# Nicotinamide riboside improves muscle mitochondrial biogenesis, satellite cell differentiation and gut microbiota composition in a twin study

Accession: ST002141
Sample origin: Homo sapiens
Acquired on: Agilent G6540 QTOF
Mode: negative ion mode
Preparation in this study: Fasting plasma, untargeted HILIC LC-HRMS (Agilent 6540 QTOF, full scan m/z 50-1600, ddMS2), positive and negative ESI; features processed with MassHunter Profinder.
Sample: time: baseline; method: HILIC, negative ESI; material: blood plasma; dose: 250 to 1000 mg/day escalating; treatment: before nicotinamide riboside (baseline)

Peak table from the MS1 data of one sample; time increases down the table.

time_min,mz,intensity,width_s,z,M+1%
5.28,168.990,8.9e2,10,-,-
5.28,543.006,8.5e2,6,-,-
5.28,538.993,8.4e2,5,-,-
5.28,569.000,8.4e2,18,-,-
5.28,636.998,7.7e2,8,-,-
5.29,259.000,1.2e3,9,-,-
5.29,540.994,1.0e3,23,-,-
5.29,497.000,1.0e3,7,-,-
5.29,519.001,9.1e2,6,-,-
5.29,729.012,8.0e2,7,-,-
5.29,240.993,7.9e2,13,-,-
5.29,176.998,7.6e2,20,-,-
5.30,634.999,9.5e2,23,-,-
5.30,360.995,9.3e2,12,-,-
5.30,483.000,8.7e2,18,-,-
5.30,432.998,8.5e2,7,-,-
5.30,338.999,8.5e2,17,-,-
5.30,406.992,7.9e2,7,-,-
5.30,619.006,7.8e2,19,-,-
5.30,474.995,7.7e2,26,-,-
5.31,344.986,1.2e3,27,-,-
5.31,386.992,1.1e3,26,-,-
5.31,318.994,1.1e3,4,-,-
5.31,295.055,8.6e2,10,-,-
5.31,618.996,8.4e2,15,-,-
5.31,514.994,7.9e2,4,-,-
5.31,404.994,7.9e2,7,-,-
5.31,430.990,7.7e2,8,-,-
5.32,604.999,1.0e3,13,-,-
5.32,402.996,9.4e2,5,-,-
5.32,304.993,9.3e2,5,-,-
5.32,224.996,9.1e2,14,-,-
5.32,521.000,8.4e2,16,-,-
5.32,398.993,8.2e2,7,-,-
5.32,746.995,8.1e2,7,-,-
5.32,462.998,7.9e2,18,-,-
5.32,492.994,7.7e2,13,-,-
5.33,59.014,1.1e3,15,-,-
5.33,499.004,9.1e2,13,-,-
5.33,518.990,8.9e2,12,-,-
5.33,373.008,8.6e2,9,-,-
5.33,256.986,8.3e2,5,-,-
5.33,647.006,7.6e2,24,-,-
5.33,551.001,7.6e2,28,-,-
5.34,341.000,1.1e3,37,-,-
5.34,500.997,1.0e3,20,-,-
5.34,494.986,9.8e2,13,-,-
5.34,373.002,9.5e2,19,-,-
5.34,101.024,9.2e2,15,-,-
5.34,655.000,9.0e2,13,-,-
5.34,242.988,8.4e2,28,-,-
5.34,644.971,7.6e2,3,-,-
5.35,342.990,9.6e2,7,-,-
5.35,512.995,8.4e2,8,-,-
5.35,662.997,7.7e2,17,-,-
5.35,539.000,7.7e2,10,-,-
5.36,524.993,9.1e2,46,-,-
5.36,594.991,8.5e2,9,-,-
5.36,485.005,8.3e2,5,-,-
5.36,316.947,8.1e2,8,-,-
5.36,401.001,7.5e2,6,-,-
5.37,374.992,1.2e3,35,-,-
5.37,549.000,1.1e3,20,-,-
5.37,1033.989,1.0e3,28,1,54
5.37,71.014,9.3e2,15,-,-
5.37,622.996,8.2e2,20,-,-
5.37,782.999,7.9e2,4,-,-
5.37,582.998,7.5e2,8,-,-
5.38,350.993,1.1e3,20,-,-
5.38,286.994,1.1e3,17,-,-
5.38,280.984,1.0e3,9,-,-
5.38,336.994,1.0e3,11,-,-
5.38,697.003,8.7e2,9,-,-
5.38,354.990,8.5e2,10,-,-
5.38,652.998,8.4e2,23,-,-
5.38,709.009,7.5e2,12,-,-
5.39,467.000,9.9e2,13,-,-
5.39,61.988,9.6e2,15,-,-
5.39,212.997,9.3e2,12,-,-
5.39,435.005,9.0e2,7,-,-
5.39,452.992,8.8e2,6,-,-
5.40,307.000,1.0e3,17,-,-
5.40,514.998,9.0e2,18,-,-
5.40,418.995,8.7e2,10,-,-
5.40,192.991,7.7e2,17,-,-
5.41,356.995,1.2e3,30,-,-
5.41,446.992,8.6e2,11,-,-
5.41,664.999,8.5e2,31,-,-
5.41,547.001,8.0e2,37,-,-
5.41,321.003,7.9e2,6,-,-
5.42,180.988,1.2e3,21,-,-
5.42,118.993,1.1e3,7,-,-
5.42,451.004,9.6e2,3,-,-
5.42,522.998,9.4e2,72,-,-
5.42,432.997,9.2e2,10,-,-
5.42,549.005,7.8e2,6,-,-
5.42,254.990,7.6e2,13,-,-
5.42,563.001,7.6e2,10,-,-
5.43,292.987,9.2e2,13,-,-
5.43,637.003,8.9e2,13,-,-
